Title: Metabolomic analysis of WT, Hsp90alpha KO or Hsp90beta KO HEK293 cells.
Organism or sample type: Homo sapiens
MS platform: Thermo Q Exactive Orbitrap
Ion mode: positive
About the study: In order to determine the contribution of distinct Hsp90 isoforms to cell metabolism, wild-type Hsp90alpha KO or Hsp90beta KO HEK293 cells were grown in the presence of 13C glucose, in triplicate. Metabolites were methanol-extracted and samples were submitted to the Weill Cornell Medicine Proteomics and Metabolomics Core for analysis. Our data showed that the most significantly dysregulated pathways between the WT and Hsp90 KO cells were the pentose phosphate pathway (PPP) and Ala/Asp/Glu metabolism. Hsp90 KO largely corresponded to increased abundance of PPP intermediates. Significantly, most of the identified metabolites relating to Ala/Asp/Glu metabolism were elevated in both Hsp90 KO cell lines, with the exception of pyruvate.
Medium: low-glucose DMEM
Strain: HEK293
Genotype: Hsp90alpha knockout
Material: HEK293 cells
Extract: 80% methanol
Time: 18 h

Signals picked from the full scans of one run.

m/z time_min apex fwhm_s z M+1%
117.066 10.41 6.0e5 5 - -
398.033 10.41 5.0e5 20 - -
131.053 10.43 5.7e6 13 - -
148.004 10.45 1.5e6 13 - -
130.045 10.45 5.9e5 14 - -
170.058 10.47 3.5e7 15 1 4
118.086 10.47 2.7e6 17 - -
169.058 10.47 1.3e6 8 - -
201.054 10.47 1.2e6 8 - -
130.046 10.47 4.9e5 6 - -
133.061 10.49 1.0e7 8 1 7
83.060 10.49 2.3e6 18 - -
163.133 10.49 1.7e6 29 - -
155.042 10.49 6.3e5 8 - -
76.039 10.51 3.7e7 12 1 0
324.149 10.51 1.3e6 15 1 8
77.043 10.51 1.1e6 13 - -
339.108 10.51 8.0e5 10 1 12
316.126 10.51 7.5e5 10 1 11
117.066 10.53 3.3e6 10 1 6
248.035 10.53 1.1e6 13 - -
81.045 10.53 1.1e6 57 - -
789.130 10.53 6.4e5 15 1 33
227.114 10.55 1.2e6 14 1 10
116.071 10.55 7.3e5 83 - -
669.132 10.57 2.7e6 15 - -
664.116 10.59 1.4e7 17 1 25
73.789 10.59 5.8e5 15 - -
106.050 10.61 1.1e7 5 - -
109.060 10.63 1.5e6 5 - -
323.145 10.63 1.1e6 13 - -
136.062 10.63 6.4e5 21 1 7
670.136 10.63 5.6e5 17 1 51
216.063 10.65 2.9e6 13 1 6
123.055 10.65 9.9e5 45 - -
686.098 10.65 8.4e5 19 1 26
150.076 10.65 4.4e5 13 - -
106.050 10.67 2.3e7 4 - -
315.149 10.67 2.0e7 12 1 6
212.095 10.67 3.9e6 24 1 7
258.128 10.67 1.2e6 17 - -
314.146 10.67 1.1e6 12 - -
332.561 10.67 1.0e6 18 - -
297.138 10.67 4.3e5 21 - -
117.066 10.69 1.7e6 7 - -
238.045 10.69 4.2e5 14 - -
88.039 10.71 8.0e5 11 1 8
106.050 10.73 2.7e7 6 1 8
309.129 10.73 5.7e6 13 1 13
109.060 10.73 2.6e6 8 - -
337.131 10.73 1.3e6 10 1 7
231.064 10.73 4.7e5 12 - -
83.060 10.75 2.6e6 8 - -
176.103 10.77 1.6e7 10 1 6
159.076 10.77 4.6e6 10 1 6
278.100 10.77 1.4e6 10 - -
331.111 10.77 1.3e6 8 1 11
399.144 10.77 1.2e6 11 1 17
198.085 10.77 8.7e5 7 - -
289.049 10.77 7.7e5 14 - -
266.094 10.79 1.1e6 7 - -
226.101 10.79 5.7e5 8 - -
244.112 10.81 3.4e6 7 - -
262.050 10.81 3.0e6 9 1 3
238.092 10.81 7.7e5 9 - -
353.123 10.83 1.6e6 9 1 11
114.091 10.83 1.0e6 34 - -
847.181 10.83 6.3e5 6 1 24
389.121 10.85 1.6e6 8 1 11
427.106 10.85 8.8e5 7 - -
395.161 10.85 6.5e5 9 - -
531.136 10.87 1.6e6 11 1 21
110.285 10.87 4.9e5 5 - -
536.153 10.87 4.7e5 11 - -
348.070 10.89 1.4e6 18 - -
572.187 10.89 5.2e5 6 - -
561.196 10.89 4.3e5 6 - -
367.139 10.91 2.3e8 15 1 10
353.087 10.91 4.7e5 14 - -
550.205 10.92 1.0e7 8 1 16
184.064 10.92 4.6e6 16 - -
163.133 10.92 1.8e6 22 - -
733.271 10.92 1.5e6 7 1 16
641.737 10.92 8.1e5 7 2 45
184.062 10.94 2.1e6 15 - -
184.087 10.94 1.6e6 15 - -
367.163 10.94 1.6e6 15 - -
184.057 10.94 1.1e6 6 - -
184.091 10.94 8.4e5 13 - -
185.071 10.96 2.6e6 21 1 5
166.027 10.96 6.6e5 28 - -
86.096 10.96 4.1e5 9 - -
184.073 10.98 7.6e8 22 1 5
206.055 10.98 3.0e6 24 - -
98.984 10.98 7.0e5 9 - -
83.060 11.00 2.9e6 21 1 7
125.000 11.00 1.6e6 22 - -
91.783 11.00 4.8e5 15 - -
102.128 11.02 5.2e6 6 - -
184.054 11.02 5.8e5 13 - -
184.066 11.04 2.8e6 19 - -
184.084 11.04 2.0e6 21 - -
674.223 11.04 5.4e5 11 1 34
339.108 11.06 4.7e6 13 1 10
156.042 11.06 3.3e6 15 1 3
184.099 11.06 5.8e5 19 - -
184.065 11.08 3.9e6 32 - -
428.179 11.08 1.4e6 11 1 22
491.157 11.10 9.3e6 16 1 18
798.240 11.10 7.6e5 13 - -
308.091 11.12 1.0e8 18 1 11
130.050 11.12 4.0e6 5 - -
179.048 11.12 8.1e5 18 - -
615.174 11.14 2.9e6 15 - -
151.070 11.14 7.3e5 6 - -
245.113 11.14 6.9e5 18 - -
308.076 11.16 6.9e5 14 - -
84.044 11.18 2.1e6 5 - -
108.081 11.18 9.9e5 49 - -
102.055 11.20 3.1e6 5 - -
616.177 11.20 7.5e5 15 1 39
125.071 11.20 7.5e5 472 - -
152.073 11.22 1.3e6 6 - -
114.091 11.22 1.0e6 16 - -
513.139 11.24 1.1e6 23 1 19
84.044 11.26 4.1e6 5 - -
131.034 11.26 6.8e5 7 - -
148.060 11.28 3.6e8 14 1 9
102.055 11.28 4.9e6 8 1 8
152.074 11.28 1.6e6 8 1 18
295.113 11.28 5.3e5 14 - -
130.050 11.30 5.5e7 15 1 8
102.128 11.30 5.4e6 14 - -
171.076 11.30 4.4e6 14 1 12
149.058 11.30 1.5e6 14 1 17
231.097 11.30 9.5e5 15 - -
80.049 11.30 6.7e5 146 - -
601.178 11.32 9.4e5 14 1 21
435.127 11.32 4.5e5 13 - -
294.094 11.33 4.2e6 15 1 3
441.147 11.33 1.8e6 13 1 15
288.074 11.33 1.0e6 13 1 12
477.160 11.33 9.6e5 13 1 6
148.070 11.33 5.4e5 11 - -
262.050 11.35 1.7e6 21 - -
114.091 11.37 1.0e6 370 - -
162.076 11.39 2.7e6 17 - -
102.128 11.41 5.1e6 13 - -
83.060 11.41 2.4e6 21 - -
102.055 11.43 2.1e6 17 - -
132.102 11.43 9.4e5 11 - -
768.121 11.45 4.5e5 17 1 35
330.072 11.47 2.4e6 25 1 12
285.119 11.47 9.6e5 13 1 12
156.077 11.53 3.4e6 46 - -
134.045 11.57 1.3e7 14 1 7
104.070 11.57 5.5e5 32 - -
88.039 11.57 5.3e5 14 1 12
249.108 11.59 8.0e5 11 1 12
449.116 11.61 1.5e6 12 1 18
324.045 11.61 9.8e5 15 1 11
233.077 11.61 7.6e5 12 - -
219.097 11.61 5.7e5 12 1 12
380.130 11.61 5.0e5 11 1 21
147.076 11.63 2.7e6 39 - -
485.129 11.63 1.3e6 12 1 17
144.066 11.63 4.1e5 26 - -
455.136 11.63 4.1e5 12 1 13
255.058 11.63 4.0e5 12 - -
204.087 11.65 8.1e6 13 1 8
210.107 11.65 2.1e6 13 1 4
120.065 11.65 1.1e6 124 1 6
190.071 11.65 8.0e5 11 1 10
74.096 11.65 7.4e5 17 - -
609.146 11.65 6.4e5 12 1 24
476.164 11.67 3.7e6 12 - -
138.055 11.67 1.4e6 13 - -
212.053 11.67 1.3e6 12 1 8
470.144 11.67 1.1e6 11 1 18
271.103 11.67 9.5e5 15 1 14
302.063 11.67 8.9e5 13 - -
603.119 11.67 5.6e5 9 1 17
263.087 11.67 5.1e5 12 1 20
164.055 11.71 4.4e5 13 - -
316.133 11.73 5.0e6 13 1 9
310.113 11.73 1.4e6 13 1 14
298.122 11.73 8.9e5 13 1 10
130.159 11.75 2.9e6 19 - -
83.060 11.75 2.0e6 6 - -
239.069 11.77 2.0e6 13 1 9
524.131 11.79 1.1e6 10 1 18
209.059 11.79 9.2e5 13 1 8
304.161 11.79 5.6e5 13 1 13
276.119 11.83 9.8e5 13 1 15
245.056 11.85 3.3e6 10 1 9
445.142 11.85 1.1e6 10 1 22
134.045 11.85 7.3e5 17 - -
223.074 11.87 6.8e7 12 1 9
134.027 11.87 2.1e6 12 1 4
226.084 11.87 1.4e6 12 1 5
